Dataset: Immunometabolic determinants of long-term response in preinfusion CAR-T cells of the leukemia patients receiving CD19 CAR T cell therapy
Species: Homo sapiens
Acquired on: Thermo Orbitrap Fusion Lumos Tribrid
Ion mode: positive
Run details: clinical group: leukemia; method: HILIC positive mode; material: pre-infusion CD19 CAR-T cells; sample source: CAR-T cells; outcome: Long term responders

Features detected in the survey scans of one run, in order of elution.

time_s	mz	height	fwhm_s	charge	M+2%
805	197.1034	9.5e4	21	-	-
806	101.0709	9.2e5	12	-	-
808	100.0756	7.4e5	37	-	-
809	74.0964	1.0e6	20	-	-
809	154.0724	9.8e4	32	-	-
810	81.0446	9.3e5	20	-	-
811	97.0760	7.6e5	9	-	-
811	112.0868	5.3e5	5	-	-
811	151.0975	4.1e5	6	-	-
811	126.1025	3.9e5	6	-	-
811	136.0868	3.4e5	5	-	-
811	149.0822	2.8e5	5	-	-
811	153.1135	2.2e5	6	-	-
811	161.0821	2.1e5	4	-	-
811	176.0930	1.7e5	4	-	-
811	178.1088	1.6e5	5	-	-
811	192.1243	1.5e5	6	-	-
811	204.1242	1.5e5	7	-	-
811	175.0977	1.2e5	3	-	-
811	165.0771	1.1e5	4	-	-
811	135.0665	1.0e5	16	-	-
811	243.1350	9.8e4	4	-	-
812	99.0552	1.0e6	20	-	-
812	178.2840	1.2e5	12	-	-
815	124.0523	8.2e5	9	-	-
817	110.0712	6.8e5	4	-	-
820	123.0553	7.2e5	8	-	-
820	163.0978	6.7e5	7	-	-
820	95.0603	5.3e5	72	-	-
820	137.0821	2.9e5	12	-	-
820	96.0681	1.6e5	10	-	-
820	148.0870	1.4e5	11	-	-
820	175.0977	1.3e5	6	-	-
820	181.1085	1.2e5	14	-	-
820	121.0635	1.2e5	9	-	-
821	179.0928	2.4e5	9	-	-
822	115.0865	6.2e5	11	-	-
822	126.1025	4.7e5	3	-	-
822	153.1135	2.8e5	3	-	-
822	103.0502	9.8e4	19	-	-
822	113.1072	8.6e5	8	-	-
822	142.0611	9.6e4	8	-	-
826	155.9742	1.1e5	16	-	-
827	114.0742	9.2e4	12	-	-
828	123.0804	8.6e5	68	-	-
828	355.1740	9.3e4	7	-	-
829	115.0865	6.1e5	23	-	-
830	131.1178	8.5e5	14	-	-
830	113.1072	8.9e5	6	-	-
831	122.0713	8.0e5	10	-	-
831	153.1135	4.2e5	10	-	-
831	128.1182	2.2e5	7	-	-
831	150.1026	1.6e5	9	-	-
831	175.0978	1.6e5	8	-	-
831	229.1195	1.2e5	17	-	-
831	206.1035	1.2e5	8	-	-
834	207.1379	1.1e5	22	-	-
834	97.0647	3.6e5	90	-	-
835	178.2841	1.3e5	29	-	-
835	163.0978	8.1e5	2	-	-
835	86.0838	4.6e5	2	-	-
835	136.0869	4.0e5	3	-	-
835	179.0928	3.9e5	3	-	-
835	119.0815	3.7e5	2	-	-
835	202.1085	3.5e5	3	-	-
835	137.0821	3.4e5	7	-	-
835	76.0392	3.2e5	3	-	-
835	161.0821	3.2e5	3	-	-
835	96.0556	2.9e5	3	-	-
835	158.0924	2.6e5	3	-	-
835	167.0928	2.4e5	3	-	-
835	165.0770	2.2e5	3	-	-
835	84.0556	1.6e5	5	-	-
835	100.0392	1.6e5	3	-	-
835	121.0637	1.6e5	10	-	-
835	156.0768	1.5e5	3	-	-
835	142.0611	1.4e5	8	-	-
835	184.1082	1.3e5	9	-	-
835	108.0556	1.2e5	20	-	-
835	135.0802	1.1e5	15	-	-
835	139.0977	1.1e5	31	-	-
835	189.1135	1.0e5	5	-	-
836	436.2540	9.7e4	10	-	-
837	113.1072	8.2e5	5	-	-
839	163.0978	5.6e5	9	-	-
840	420.2592	9.8e4	27	-	-
840	112.0868	6.7e5	4	-	-
840	138.1025	2.9e5	12	-	-
840	86.0838	2.9e5	3	-	-
840	148.0870	1.5e5	11	-	-
840	177.1134	1.5e5	9	-	-
840	167.1291	1.4e5	19	-	-
840	206.1399	1.4e5	4	-	-
840	179.1291	1.1e5	13	-	-
840	206.1035	1.1e5	8	-	-
841	281.1381	9.6e4	26	-	-
841	113.1072	8.9e5	5	-	-
841	154.0862	1.0e5	7	-	-
842	360.2017	1.0e5	67	-	-
842	270.2428	9.3e4	13	-	-
842	220.1193	1.0e5	6	-	-
843	84.0556	9.5e4	14	-	-
844	97.0760	9.5e5	12	-	-
844	151.0976	4.1e5	6	-	-
844	149.0822	3.4e5	8	-	-
844	165.1134	2.9e5	9	-	-
844	190.1087	2.4e5	7	-	-
844	178.1088	2.1e5	16	-	-
844	176.0931	1.9e5	8	-	-
844	204.1242	1.5e5	23	-	-
844	188.0929	1.5e5	9	-	-
844	125.0821	1.3e5	32	-	-
844	135.0665	1.0e5	12	-	-
844	243.1350	1.0e5	23	-	-
844	200.0930	1.0e5	3	-	-
845	192.1244	1.8e5	17	-	-
845	217.1196	1.6e5	25	-	-
845	313.1636	9.5e4	42	-	-
847	124.0523	7.8e5	31	-	-
847	127.0865	5.3e5	85	-	-
848	324.2018	9.3e4	89	-	-
848	131.1178	8.5e5	14	-	-
851	114.0913	5.6e5	87	-	-
851	113.1072	8.3e5	3	-	-
852	115.0865	5.8e5	11	-	-
853	138.0913	7.1e5	80	1	-
853	219.1377	1.0e5	3	-	-
853	111.0804	2.6e5	107	-	-
856	221.1172	9.4e4	62	-	-
856	158.0924	1.8e5	5	-	-
857	110.0712	1.0e6	7	-	-
857	96.0681	1.3e5	7	-	-
857	237.1850	9.7e4	77	-	-
857	171.1015	9.6e4	22	-	-
857	113.1072	8.9e5	4	-	-
857	190.9573	1.0e5	30	-	-
858	176.0931	2.1e5	11	-	-
860	113.1072	8.8e5	3	-	-
860	199.1805	9.3e4	12	-	-
860	151.0976	6.9e5	3	-	-
860	153.1135	5.6e5	2	-	-
860	165.1133	5.1e5	3	-	-
860	136.0869	4.5e5	3	-	-
860	138.1025	4.0e5	4	-	-
860	149.0822	4.0e5	8	-	-
860	178.1088	3.2e5	3	-	-
860	128.1182	3.1e5	3	-	-
860	190.1087	3.0e5	11	-	-
860	192.1244	2.5e5	6	-	-
860	167.1291	2.3e5	3	-	-
860	204.1242	2.0e5	4	-	-
860	150.1026	1.9e5	4	-	-
860	175.0978	1.5e5	7	-	-
860	188.0929	1.4e5	7	-	-
860	184.1082	1.4e5	3	-	-
860	231.1353	1.3e5	3	-	-
860	108.0556	1.2e5	10	-	-
860	82.0651	1.0e5	7	-	-
860	139.0978	9.5e4	6	-	-
861	163.0977	4.9e5	3	-	-
865	206.1399	1.7e5	6	-	-
866	215.1035	1.1e5	10	-	-
866	113.1072	1.0e6	6	-	-
866	374.2173	1.0e5	58	-	-
867	234.1126	9.2e4	13	-	-
868	112.0868	9.2e5	9	-	-
868	177.1134	2.4e5	4	-	-
868	181.1085	1.7e5	14	-	-
868	220.1192	1.5e5	7	-	-
868	139.0977	1.3e5	13	-	-
868	192.1244	2.8e5	4	-	-
868	167.1290	2.2e5	10	-	-
868	114.1025	1.5e5	5	-	-
868	194.1401	1.4e5	9	-	-
868	197.0008	1.1e5	18	-	-
868	183.0878	1.1e5	11	-	-
868	378.2123	9.8e4	122	-	-
869	213.1484	9.3e4	74	-	-
869	186.2315	9.2e4	6	-	-
869	86.0838	3.0e5	12	-	-
869	223.1187	9.3e4	6	-	-
870	87.0552	3.0e5	65	-	-
870	158.0924	2.1e5	13	-	-
870	184.1082	1.5e5	27	-	-
870	103.0502	1.3e5	14	-	-
870	127.0865	6.0e5	22	-	-
870	438.3789	9.9e4	92	-	-
871	113.1072	8.4e5	3	-	-
871	297.1697	9.4e4	34	-	-
872	124.0523	6.8e5	5	-	-
873	122.0713	9.9e5	3	-	-
873	163.0978	8.0e5	3	-	-
873	151.0977	6.9e5	8	-	-
873	149.0822	6.5e5	2	-	-
873	136.0869	5.3e5	3	-	-
873	137.0821	5.0e5	6	-	-
873	165.1134	4.3e5	5	-	-
873	179.0928	4.0e5	8	-	-
873	190.1087	3.9e5	3	-	-
873	178.1088	3.7e5	8	-	-
873	176.0931	3.1e5	2	-	-
873	126.0661	3.1e5	9	-	-
873	204.1242	3.1e5	10	-	-
873	188.0930	2.5e5	2	-	-
873	229.1195	2.0e5	10	-	-
873	148.0870	2.0e5	14	-	-
873	96.0681	1.9e5	11	-	-
873	216.1238	1.9e5	3	-	-
873	154.0975	1.9e5	17	-	-
873	125.0820	1.9e5	15	-	-
873	243.1351	1.7e5	17	-	-
873	182.0925	1.6e5	20	-	-
873	200.0929	1.6e5	4	-	-
873	218.1398	1.5e5	12	-	-
873	189.1134	1.5e5	14	-	-
873	206.1035	1.5e5	21	-	-
873	162.1025	1.3e5	10	-	-
873	208.1192	1.2e5	10	-	-
873	230.1395	1.2e5	10	-	-
873	123.0665	1.1e5	19	-	-
873	156.0767	1.1e5	21	-	-
874	197.0008	1.5e5	7	-	-
875	114.0913	6.3e5	24	-	-
875	109.1011	2.4e5	113	-	-
876	217.1196	2.1e5	18	-	-
877	155.9742	1.9e5	14	-	-
878	178.2835	1.6e5	19	-	-
879	350.2174	9.7e4	6	-	-
879	179.1292	1.5e5	11	-	-
879	180.1245	1.1e5	6	-	-
879	152.1183	1.0e5	9	-	-
881	100.0631	1.1e5	8	-	-
881	200.0928	1.0e5	4	-	-
881	121.0635	1.1e5	16	-	-
881	197.1034	1.1e5	8	-	-
882	404.2279	1.0e5	3	-	-
884	482.4049	9.3e4	115	-	-
884	186.2312	9.4e4	9	-	-
885	281.1381	1.1e5	18	-	-
887	123.0804	9.9e5	56	-	-
887	127.0753	9.5e4	78	-	-
888	126.1025	6.6e5	10	-	-
889	278.1750	9.7e4	3	-	-
889	113.1072	9.0e5	9	-	-
891	179.0928	3.6e5	6	-	-
891	161.0821	3.0e5	8	-	-
891	84.0556	1.8e5	26	-	-
891	189.1134	1.3e5	5	-	-
891	200.0930	1.2e5	6	-	-
891	241.1193	1.1e5	5	-	-
891	270.1459	1.0e5	5	-	-
892	221.1173	9.6e4	13	-	-
894	270.2427	1.0e5	23	-	-
894	113.1072	9.0e5	5	-	-
894	165.9829	9.5e4	6	-	-
896	151.0977	5.9e5	4	-	-
898	113.1073	9.7e5	3	-	-
